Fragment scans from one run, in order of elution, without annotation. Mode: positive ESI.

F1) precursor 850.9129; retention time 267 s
365.1383 4
378.1979 3
379.0851 3
396.0785 26
396.3060 8
397.0533 7
397.2704 5
398.1087 3
522.9481 4
525.9914 4
576.0220 4
594.1155 5
704.3995 100
705.3628 84
706.2968 22
706.4919 11
707.3681 9
786.1508 4

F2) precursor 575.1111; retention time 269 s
380.1628 6
381.0891 5
382.1105 3
394.0839 12
395.1158 3
396.1313 5
412.1139 100
413.0942 26
414.0879 56
414.3070 4
415.1061 12
544.2198 5
558.2568 6
559.3135 2

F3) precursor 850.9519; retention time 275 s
296.7720 25
397.1468 21
402.9734 33
461.0439 24
550.8656 17
586.1793 17
597.3661 31
598.0599 21
611.0846 22
691.2409 18
704.3287 100
705.2618 34
705.4895 80
706.4049 50
742.4235 18
787.5854 25
832.2176 29
849.2461 24

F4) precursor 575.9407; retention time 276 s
250.8364 3
269.0529 3
313.1155 4
368.0851 2
378.1314 3
396.1357 10
398.1642 10
412.1078 6
414.1211 100
414.3597 3
415.0601 31
456.1782 2
556.1412 5
558.2747 7
559.2717 3
574.2328 19

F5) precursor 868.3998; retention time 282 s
378.0851 9
378.2621 7
396.0658 6
414.0816 34
414.2801 4
415.2115 9
416.1453 13
578.2668 14
614.9905 7
706.3492 6
722.3871 97
723.3895 77
724.3419 100
724.5425 14
725.4156 24
850.4255 23
851.4599 10
866.5148 28

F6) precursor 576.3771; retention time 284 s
378.1133 6
396.1331 4
398.0213 4
398.2892 2
399.1221 4
414.1061 20
414.3086 3
415.0900 3
416.1519 29
558.2586 100
558.5225 3
559.2458 33
560.2458 9
574.2699 7

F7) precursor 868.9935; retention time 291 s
380.0910 18
398.1795 18
414.1075 14
416.1378 79
417.1024 33
560.2834 22
561.2302 13
706.3769 95
706.5267 12
707.3315 55
722.3807 67
723.3348 54
724.3990 83
725.4040 39
850.4730 35
851.4577 18
852.5025 21
867.4754 100

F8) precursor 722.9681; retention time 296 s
380.1679 13
398.1285 41
398.3286 4
399.1781 12
414.1171 9
415.1716 3
416.1795 3
560.2994 100
561.2645 45
562.2684 9
575.1815 2
576.2578 7
578.2889 9
704.3593 23
705.3412 9
720.3745 18
720.5499 2
721.4155 12

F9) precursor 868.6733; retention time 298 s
380.0915 5
381.1840 3
398.1932 70
399.1866 25
400.1671 3
560.3197 7
561.3297 4
706.4523 97
706.6907 5
707.4112 60
708.4349 15
722.4347 100
723.4020 57
723.6924 3
724.3899 19
725.3797 3
868.6673 83

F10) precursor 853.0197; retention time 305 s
366.1157 2
380.2089 5
398.1540 24
399.1534 18
400.1319 3
560.2296 2
561.2850 3
706.4089 100
706.8146 5
707.3863 83
708.3738 23
708.5699 2
709.3868 5
764.3970 3

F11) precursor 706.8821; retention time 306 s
366.2576 2
380.1710 10
398.1564 58
399.1150 14
399.2778 5
560.2723 100
561.2714 51
562.3380 11
704.4484 3

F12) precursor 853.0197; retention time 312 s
380.2102 3
381.1852 2
398.1630 30
399.1723 13
400.2056 2
561.3561 3
706.4330 100
707.4173 79
708.4251 22
709.4077 6
850.6428 2

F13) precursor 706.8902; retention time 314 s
366.1743 3
380.1591 6
381.1443 3
398.1224 53
399.1362 21
400.1298 3
412.1450 2
558.2303 3
560.2686 100
561.2921 37
562.2537 13
563.2096 2
690.1907 2
690.4526 2
705.3287 3

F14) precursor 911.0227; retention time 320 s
380.1260 4
398.1536 61
399.1078 37
527.3372 5
706.4187 30
707.4691 26
708.3733 10
764.4554 100
765.3801 75
765.7656 6
766.4229 33
767.3831 7
767.5999 5
850.5257 21
851.1219 6
851.4424 15
852.5034 8
882.5859 5

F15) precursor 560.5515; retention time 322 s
204.1152 3
289.8654 3
366.2594 8
366.8969 3
380.1072 13
381.0770 3
382.0224 3
398.1076 100
399.1195 48
400.1820 8
414.2094 3
542.2652 3

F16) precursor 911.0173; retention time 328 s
398.1984 30
399.1372 16
416.1692 10
560.2850 5
706.4619 17
707.4699 24
708.3899 10
748.3578 10
749.2382 12
764.4332 100
765.4653 82
766.4037 34
767.4447 7
850.4943 20
851.4927 20
852.5304 8
908.5576 21
908.7628 7

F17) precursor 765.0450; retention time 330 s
398.1697 15
414.1349 10
416.1415 31
417.2213 6
597.3029 6
602.2531 16
603.3154 10
618.2902 72
619.3515 24
620.3019 100
621.3237 25
704.3108 27
705.4070 23
706.4102 24
707.4065 17
731.1482 6
745.1144 5
763.3305 6

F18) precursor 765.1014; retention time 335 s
380.1531 14
396.0903 17
397.0723 8
398.1169 50
399.2379 16
414.2106 17
602.2880 40
603.3293 23
618.3306 100
619.3011 47
620.3055 35
621.3980 12
704.3608 36
705.3324 22
706.4069 21
733.3181 15
734.3924 10
745.3174 10

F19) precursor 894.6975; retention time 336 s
380.1533 3
381.1324 3
398.1756 2
416.2315 5
603.3593 3
672.4136 4
748.4792 100
749.4149 78
750.4289 21
751.4329 3
834.4237 6
834.6561 3
835.4682 3
892.6447 3
894.7072 28

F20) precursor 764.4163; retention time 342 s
393.9922 7
394.1631 7
603.2606 9
616.3864 10
617.1798 5
617.4177 5
618.3364 15
619.3973 6
620.4586 5
702.2807 6
705.4556 4
728.7419 4
744.3351 5
745.1764 4
745.3639 8
746.3019 5
762.3143 100
762.4969 13

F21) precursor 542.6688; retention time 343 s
365.9927 5
367.0374 8
380.0880 11
380.2610 3
381.1549 4
397.0842 2
398.1549 3
440.1333 100
441.1212 40

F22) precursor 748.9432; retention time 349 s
366.1270 4
380.1447 9
381.1833 3
398.1611 10
399.1490 3
558.3044 2
560.3349 7
561.2703 3
602.3635 100
603.3225 49
604.2920 11
688.4099 30
689.4235 19
690.3445 4

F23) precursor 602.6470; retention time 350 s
209.0218 13
252.9593 5
339.1405 7
341.0541 5
366.1156 12
380.1487 25
381.1806 15
385.3651 5
398.1384 100
399.2059 30
400.1277 9
405.9907 6
532.3664 6
542.2448 97
543.2310 37
553.2717 6
560.1157 7
584.2404 8

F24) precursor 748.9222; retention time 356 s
366.1004 4
380.1845 13
381.0491 3
398.1221 13
462.9682 3
542.2273 3
558.2567 6
560.3452 16
561.2101 3
588.1780 3
589.2635 3
602.3601 100
603.3077 43
604.2752 18
688.4219 51
689.3925 20
690.2812 3
690.4255 3

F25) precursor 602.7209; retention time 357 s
283.0533 20
396.0535 9
397.2402 10
398.1664 100
399.0298 18
400.0843 20
414.1227 71
415.1166 30
420.9594 13
422.9929 28
441.0660 14
542.1979 45
542.3357 11
543.1766 12
558.1285 35
575.3339 9
585.1128 16
587.1155 15

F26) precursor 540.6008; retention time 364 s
380.1101 17
381.1910 7
440.1239 100
441.0933 29
442.1095 5

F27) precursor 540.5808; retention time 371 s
149.9901 5
260.8964 5
289.8964 3
323.3656 4
366.1469 13
380.1790 9
381.1483 10
394.1445 6
399.1534 6
414.1778 4
440.1184 100
441.1773 29
442.3964 4
447.6789 5
467.2716 5
511.9907 10
523.0062 4
524.2079 5

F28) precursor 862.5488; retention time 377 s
400.1206 100
401.1382 18
403.7512 5
408.0071 5
440.9817 5
474.0219 4
484.0844 5
559.2092 4
680.8972 5
801.0847 4
802.2323 4
813.9637 6
817.3304 7
832.3035 4
843.2226 21
843.5513 7
844.1498 8
844.4014 5

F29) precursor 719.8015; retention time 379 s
267.0216 28
359.8661 31
375.7408 28
382.3345 24
396.1486 28
399.8362 24
409.0645 33
429.0256 71
438.1781 21
469.1154 18
526.1473 24
557.1060 30
558.3541 20
560.2389 100
584.2092 33
632.5558 19
658.3347 28
702.1359 55

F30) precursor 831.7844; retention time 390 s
383.2139 6
398.0570 17
398.1974 5
399.1074 4
416.1465 100
417.1154 20
627.4738 4
668.2721 4
690.2095 4
696.2155 4
713.2407 6
750.1168 4
757.1783 4
786.1475 3
811.0529 4
812.3196 6
815.3826 8
821.7747 3

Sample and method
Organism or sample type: Fungi
MS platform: amaZon X
Preparation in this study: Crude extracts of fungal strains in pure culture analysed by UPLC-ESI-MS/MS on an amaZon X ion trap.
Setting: root endosphere isolate
Material: crude extract of pure fungal culture
Method: UPLC-ESI-MS/MS, amaZon X
Study: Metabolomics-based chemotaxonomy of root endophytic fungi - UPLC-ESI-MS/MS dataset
